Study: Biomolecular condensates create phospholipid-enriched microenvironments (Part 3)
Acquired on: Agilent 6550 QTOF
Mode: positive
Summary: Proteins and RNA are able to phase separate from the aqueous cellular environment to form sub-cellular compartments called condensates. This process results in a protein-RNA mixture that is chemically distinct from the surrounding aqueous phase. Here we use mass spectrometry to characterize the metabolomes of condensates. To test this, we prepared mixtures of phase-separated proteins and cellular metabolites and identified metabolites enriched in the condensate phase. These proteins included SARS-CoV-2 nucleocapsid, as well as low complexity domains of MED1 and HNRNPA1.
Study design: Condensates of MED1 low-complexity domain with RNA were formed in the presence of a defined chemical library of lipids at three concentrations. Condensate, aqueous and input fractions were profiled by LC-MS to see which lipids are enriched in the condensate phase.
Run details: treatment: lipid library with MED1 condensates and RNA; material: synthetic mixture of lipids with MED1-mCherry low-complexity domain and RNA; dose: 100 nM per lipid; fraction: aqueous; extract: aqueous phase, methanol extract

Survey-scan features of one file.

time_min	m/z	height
9.79	226.152	3.0e4
9.80	203.067	4.7e4
9.80	314.305	3.8e4
9.80	323.135	3.5e4
9.80	209.119	2.4e4
9.80	238.116	2.0e4
9.80	132.101	2.0e4
9.82	208.118	4.5e4
9.82	326.205	3.1e4
9.82	312.191	2.7e4
9.85	191.103	2.3e4
9.85	296.206	2.1e4
9.85	256.263	1.8e4
9.90	902.553	2.5e4
9.90	286.274	1.7e4
9.90	258.279	1.7e4
9.92	314.096	4.4e4
9.92	460.294	2.5e4
9.94	244.206	4.3e4
9.94	159.076	3.5e4
9.94	370.091	3.4e4
9.94	247.093	2.9e4
9.94	186.088	2.1e4
9.94	165.113	1.3e4
9.95	246.109	2.7e4
9.95	393.311	1.3e4
9.97	368.425	3.1e4
9.97	351.300	1.5e4
9.97	275.135	1.4e4
9.97	244.263	1.2e4
10.02	637.136	3.4e4
10.02	220.174	1.8e4
10.02	228.232	1.8e4
10.02	258.242	1.3e4
10.04	262.180	4.5e4
10.04	230.248	4.5e4
10.04	872.543	2.0e4
10.04	445.290	1.9e4
10.04	209.154	1.2e4
10.07	346.022	4.5e4
